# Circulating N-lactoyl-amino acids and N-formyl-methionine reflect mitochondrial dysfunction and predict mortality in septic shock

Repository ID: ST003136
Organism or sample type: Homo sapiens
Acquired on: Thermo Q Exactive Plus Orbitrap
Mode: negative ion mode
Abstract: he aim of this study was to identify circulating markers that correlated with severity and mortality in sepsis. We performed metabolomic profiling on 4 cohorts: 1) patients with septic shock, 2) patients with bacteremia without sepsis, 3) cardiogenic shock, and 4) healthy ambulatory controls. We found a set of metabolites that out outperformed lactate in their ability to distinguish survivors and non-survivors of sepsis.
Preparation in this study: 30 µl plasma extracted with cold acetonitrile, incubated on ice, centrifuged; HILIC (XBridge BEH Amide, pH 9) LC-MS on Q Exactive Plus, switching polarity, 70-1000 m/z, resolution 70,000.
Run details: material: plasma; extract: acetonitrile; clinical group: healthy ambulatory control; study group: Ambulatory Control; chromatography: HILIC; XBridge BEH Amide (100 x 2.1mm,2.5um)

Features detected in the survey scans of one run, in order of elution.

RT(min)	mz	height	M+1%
1.45	583.257	7.4e5	-
1.45	419.208	6.5e5	-
1.45	224.564	6.4e5	-
1.45	239.060	5.5e5	-
1.45	136.863	5.2e5	-
1.45	329.176	3.9e5	-
1.45	576.472	2.2e5	-
1.45	313.119	2.1e5	-
1.45	579.225	1.9e5	55
1.45	223.134	1.7e5	-
1.45	158.067	1.7e5	-
1.45	359.186	1.6e5	-
1.45	235.134	1.5e5	-
1.45	232.059	1.5e5	-
1.45	571.437	1.4e5	-
1.45	313.181	1.3e5	-
1.45	294.216	1.2e5	-
1.45	136.040	1.2e5	-
1.45	535.235	1.2e5	-
1.45	283.155	1.1e5	-
1.45	159.058	1.0e5	-
1.45	480.279	1.0e5	-
1.45	175.982	5.7e4	-
1.47	142.051	7.2e5	-
1.47	157.872	7.1e5	-
1.47	267.197	5.2e5	23
1.47	311.223	3.5e5	-
1.47	892.608	3.3e5	-
1.47	852.614	1.7e5	-
1.47	371.259	1.3e5	-
1.47	219.139	1.3e5	-
1.47	338.270	1.2e5	-
1.47	291.197	1.1e5	-
1.47	225.077	9.9e4	-
1.47	255.197	8.1e4	-
1.49	243.197	5.9e5	16
1.49	196.025	4.7e5	-
1.49	309.171	3.6e5	19
1.49	149.133	1.9e5	-
1.49	331.192	1.9e5	-
1.49	378.192	1.5e5	-
1.49	257.046	1.5e5	-
1.49	93.035	1.0e5	-
1.49	894.621	1.0e5	-
1.49	423.240	9.5e4	-
1.49	298.120	7.6e4	-
1.49	854.590	7.0e4	-
1.49	315.099	5.7e4	-
1.49	269.140	5.5e4	-
1.49	227.108	5.1e4	-
1.51	838.561	4.5e5	51
1.51	209.118	4.0e5	-
1.51	823.561	3.6e5	-
1.51	165.067	2.7e5	-
1.51	220.147	2.4e5	-
1.51	191.108	2.3e5	-
1.51	265.181	1.8e5	-
1.51	173.072	1.8e5	-
1.51	577.484	1.7e5	-
1.51	162.020	1.7e5	-
1.51	589.448	1.7e5	-
1.51	146.926	1.7e5	-
1.51	519.406	1.3e5	38
1.51	90.733	1.3e5	-
1.51	195.066	1.3e5	-
1.51	567.463	1.3e5	-
1.51	473.364	1.2e5	-
1.51	826.598	1.2e5	-
1.51	851.595	1.1e5	-
1.51	849.576	8.8e4	-
1.51	237.077	8.6e4	-
1.51	181.051	8.0e4	-
1.51	447.349	7.5e4	-
1.51	489.359	6.7e4	-
1.51	549.453	6.5e4	-
1.51	225.113	6.2e4	-
1.51	93.512	6.1e4	-
1.51	281.093	5.8e4	-
1.51	140.035	5.6e4	-
1.51	163.113	5.5e4	-
1.53	764.523	7.3e5	-
1.53	591.463	6.0e5	40
1.53	774.544	5.3e5	44
1.53	373.275	5.2e5	26
1.53	135.056	4.7e5	-
1.53	772.529	3.9e5	64
1.53	814.561	3.7e5	49
1.53	790.537	3.3e5	67
1.53	414.302	2.9e5	-
1.53	445.332	2.8e5	32
1.53	825.578	2.6e5	-
1.53	776.559	2.1e5	-
1.53	830.591	1.4e5	33
1.53	207.103	1.3e5	-
1.53	517.390	1.1e5	34
1.53	545.421	8.5e4	-
1.53	812.544	7.7e4	-
1.53	148.924	7.6e4	-
1.53	547.437	7.5e4	-
1.53	371.317	6.0e4	-
1.53	347.259	5.7e4	-
1.55	740.523	4.6e5	-
1.55	429.301	4.2e5	-
1.55	284.223	3.3e5	-
1.55	412.286	2.7e5	-
1.55	147.118	2.4e5	-
1.55	726.545	2.3e5	-
1.55	827.594	2.2e5	33
1.55	171.012	1.8e5	-
1.55	342.265	1.7e5	-
1.55	802.560	1.3e5	62
1.55	181.123	1.0e5	-
1.55	219.066	7.5e4	-
1.55	425.255	5.5e4	-
1.57	742.539	6.0e5	39
1.57	119.035	4.7e5	-
1.57	279.614	4.4e5	23
1.57	714.508	4.4e5	-
1.57	246.075	2.8e5	27
1.57	223.061	2.6e5	-
1.57	387.185	2.1e5	-
1.57	225.125	1.8e5	-
1.57	788.548	1.7e5	38
1.57	565.448	1.2e5	-
1.57	539.432	1.1e5	-
1.57	227.165	8.4e4	-
1.57	609.474	7.9e4	-
1.57	491.375	6.3e4	-
1.57	804.575	6.1e4	-
1.57	152.986	4.9e4	-
1.57	194.082	4.7e4	-
1.57	341.270	3.9e4	-
1.57	211.025	3.8e4	-
1.59	167.035	7.2e5	-
1.59	155.108	5.7e5	9
1.59	221.082	5.7e5	-
1.59	151.040	4.7e5	-
1.59	227.997	4.5e5	-
1.59	199.098	4.3e5	-
1.59	537.416	3.9e5	37
1.59	315.254	3.5e5	-
1.59	121.102	2.4e5	-
1.59	128.035	1.9e5	-
1.59	327.218	1.7e5	-
1.59	790.562	1.6e5	45
1.59	195.077	1.4e5	-
1.59	333.207	1.3e5	-
1.59	535.400	1.1e5	-
1.59	229.181	8.6e4	-
1.59	267.091	8.0e4	-
1.59	217.062	7.1e4	-
1.59	195.103	7.1e4	-
1.59	285.207	6.6e4	-
1.59	197.049	5.9e4	-
1.59	463.343	4.8e4	-
1.61	202.051	6.5e5	-
1.61	761.581	5.9e5	41
1.61	183.103	5.1e5	-
1.61	163.076	5.0e5	-
1.61	759.566	4.8e5	44
1.61	430.296	4.7e5	28
1.61	253.145	4.6e5	-
1.61	211.134	4.4e5	-
1.61	151.051	4.2e5	-
1.61	857.518	4.0e5	-
1.61	861.550	3.9e5	40
1.61	389.270	3.7e5	-
1.61	496.274	3.5e5	-
1.61	733.550	3.2e5	35
1.61	199.134	2.5e5	-
1.61	833.519	2.4e5	-
1.61	787.597	1.7e5	41
1.61	234.077	1.4e5	-
1.61	181.087	1.4e5	-
1.61	149.024	1.3e5	-
1.61	201.113	1.2e5	-
1.61	461.367	1.1e5	-
1.61	744.567	1.1e5	-
1.61	255.114	9.4e4	-
1.61	205.050	9.1e4	-
1.61	747.566	6.7e4	-
1.61	127.051	6.0e4	-
1.61	205.087	5.9e4	-
1.61	449.291	5.7e4	-
1.63	85.030	3.3e5	-
1.63	207.066	8.4e4	-
1.63	886.617	7.9e4	-
1.63	329.234	6.9e4	-
1.63	189.056	6.2e4	-
1.63	315.146	5.9e4	-
1.63	300.135	4.2e4	-
1.65	211.059	4.1e5	-
1.65	538.352	2.6e5	-
1.65	263.129	2.4e5	-
1.65	628.362	2.0e5	-
1.65	160.868	8.9e4	-
1.65	128.260	8.5e4	-
1.65	630.376	8.0e4	-
1.65	129.859	7.2e4	-
1.65	134.061	6.9e4	-
1.65	132.900	6.5e4	-
1.65	178.051	4.9e4	-
1.67	141.092	7.5e5	-
1.67	177.040	5.7e5	7
1.67	652.420	2.7e5	-
1.67	113.036	2.5e5	-
1.67	481.281	2.4e5	-
1.67	584.357	2.1e5	61
1.67	650.404	2.1e5	38
1.67	209.082	2.0e5	-
1.67	297.124	1.7e5	-
1.67	197.082	1.7e5	-
1.67	508.340	1.5e5	-
1.67	247.082	1.4e5	-
1.67	253.135	1.3e5	-
1.67	139.040	2.9e4	-
1.69	585.331	5.8e5	33
1.69	648.388	2.8e5	43
1.69	129.048	2.7e5	16
1.69	600.330	2.6e5	39
1.69	506.324	2.1e5	46
1.69	587.347	1.9e5	-
1.69	436.284	1.4e5	-
1.69	551.347	1.3e5	-
1.69	583.340	1.2e5	-
1.69	528.309	1.1e5	-
1.69	158.871	1.1e5	-
1.69	110.958	9.4e4	-
1.69	642.221	9.3e4	-
1.69	128.071	7.9e4	-
1.69	433.236	6.9e4	-
1.69	137.892	6.3e4	-
1.71	556.326	7.3e5	-
1.71	624.388	7.1e5	26
1.71	136.891	4.2e5	-
1.71	504.309	3.9e5	-
1.71	449.255	3.0e5	26
1.71	526.294	2.8e5	33
1.71	581.322	2.6e5	22
1.71	129.104	2.5e5	-
1.71	576.331	2.4e5	48
1.71	502.295	2.3e5	39
1.71	409.236	1.9e5	-
1.71	566.346	1.8e5	-
1.71	135.895	1.5e5	-
1.71	564.331	1.5e5	-
1.71	138.589	9.3e4	-
1.71	566.386	8.2e4	-
1.71	435.252	7.5e4	-
1.71	636.350	7.1e4	-
1.71	122.033	3.0e4	-
1.71	870.677	2.8e4	-
1.73	540.330	7.7e5	27
1.73	557.321	5.7e5	33
1.73	129.006	2.4e5	-
1.73	125.900	2.3e5	-
1.73	131.062	1.8e5	-
1.73	535.315	1.7e5	-
1.73	512.269	1.2e5	-
1.73	540.365	1.2e5	-
1.73	217.988	9.3e4	-
1.73	256.628	7.3e4	-
1.75	146.966	5.7e5	-
1.75	114.020	4.5e5	-
1.75	498.262	8.8e4	-
1.75	523.315	7.4e4	-
1.75	129.078	4.8e4	-
1.75	225.796	3.5e4	-
1.75	238.093	2.8e4	-
1.75	219.987	2.7e4	-
1.77	452.278	6.7e5	23
1.77	117.030	5.4e5	-
1.77	129.007	2.5e5	-
1.77	161.913	1.3e5	-
1.77	129.106	1.2e5	-
1.77	474.262	5.6e4	-
1.77	223.798	4.9e4	-
1.77	122.025	4.6e4	-
1.77	221.800	4.5e4	-
1.77	158.989	3.3e4	-
1.77	172.040	2.9e4	-
1.77	389.291	2.7e4	-
1.77	212.062	2.7e4	-
1.79	129.051	6.6e5	-
1.79	131.060	5.2e5	-
1.79	509.301	1.4e5	-
1.79	92.025	6.9e4	-
1.79	214.033	6.4e4	-
1.79	596.357	3.8e4	-
1.79	528.294	3.7e4	-
1.79	461.123	3.6e4	-
1.79	162.940	3.5e4	-
1.79	89.015	3.3e4	-
1.81	394.056	1.9e5	-
1.81	281.100	1.2e5	-
1.81	180.055	1.1e5	-
1.81	172.088	9.2e4	-
1.81	142.095	7.1e4	-
1.81	869.674	6.0e4	-
1.81	263.023	5.6e4	-
1.81	191.056	3.3e4	-
1.81	220.887	3.0e4	-
1.81	121.999	2.8e4	-
1.83	117.030	7.3e5	-
1.83	498.289	2.3e5	-
1.83	164.035	1.9e5	-
1.83	153.019	1.0e5	-
1.83	200.093	8.5e4	-
1.83	169.048	6.4e4	-
1.83	169.834	6.1e4	-
1.83	861.549	5.9e4	-
1.83	123.056	4.9e4	-
1.83	167.837	4.8e4	-
1.83	387.254	4.5e4	-
1.83	101.981	4.0e4	-
1.83	171.831	3.8e4	-
1.83	154.051	3.8e4	-
1.83	537.251	3.7e4	-
1.83	398.124	3.2e4	-
1.83	152.011	2.8e4	-
1.85	171.103	1.8e5	12
1.85	331.060	1.2e5	-
1.85	174.056	9.1e4	-
1.85	243.992	5.0e4	-
1.85	193.108	4.1e4	-
1.85	249.113	3.6e4	-
1.85	167.046	2.6e4	-
1.85	202.995	2.4e4	-
1.87	130.066	4.6e5	-
1.87	211.084	4.5e5	-
1.87	216.078	1.4e5	-
1.87	390.273	9.2e4	-
1.87	367.037	5.6e4	-
1.87	199.018	5.2e4	-
1.87	133.050	5.1e4	-
1.87	268.997	4.7e4	-
1.87	274.079	4.6e4	-
1.87	329.114	3.7e4	-
1.87	267.084	3.1e4	-
1.87	439.374	2.8e4	-
1.87	239.129	2.5e4	-
1.87	188.084	2.4e4	-
1.89	115.035	1.3e5	-
1.89	115.081	4.8e4	-
1.89	114.998	4.2e4	-
1.89	175.984	4.0e4	-
1.89	300.135	3.4e4	-
1.89	213.044	3.3e4	-
1.91	149.061	7.4e5	-
1.91	83.036	4.4e4	-
1.91	162.020	4.2e4	-
1.91	197.093	3.8e4	-
1.91	95.980	3.8e4	-
1.91	120.038	2.7e4	-
1.91	163.027	2.6e4	-
1.91	189.113	2.4e4	-
1.93	87.045	5.3e5	5
1.93	197.043	1.3e5	-
1.93	584.357	1.1e5	-
1.93	222.992	1.1e5	-
1.93	171.056	9.8e4	-
1.93	213.017	6.1e4	-
1.93	197.118	5.8e4	-
1.93	212.087	5.1e4	-
1.93	217.144	3.1e4	-
1.93	96.978	2.9e4	-
1.93	176.984	2.3e4	-
1.93	582.244	2.3e4	-
1.95	116.928	4.6e5	-
1.95	145.087	2.0e5	-
1.95	172.958	1.3e5	-
1.95	179.035	9.8e4	-
1.95	227.129	8.2e4	-
1.95	127.076	7.4e4	-
1.95	96.970	6.8e4	-
1.95	257.176	6.2e4	-
1.95	634.373	5.8e4	39
1.95	175.025	4.0e4	-
1.95	155.032	3.9e4	-
1.95	196.994	3.2e4	-
1.95	176.072	2.9e4	-
1.95	158.082	2.9e4	-
1.95	121.041	2.9e4	-
1.95	165.019	2.7e4	-
1.95	166.051	2.6e4	-
1.97	186.077	8.5e4	-
1.97	221.067	6.4e4	-
1.97	136.991	4.1e4	-
1.97	350.151	2.9e4	-
1.97	98.967	2.8e4	-
1.97	181.995	2.8e4	-
1.97	112.999	2.5e4	-
1.97	166.014	2.4e4	-
1.99	200.129	2.0e5	13
1.99	242.176	1.2e5	-
1.99	451.307	1.1e5	32
1.99	271.093	3.8e4	-
1.99	166.984	3.4e4	-
1.99	636.388	3.0e4	-
1.99	100.986	2.8e4	-
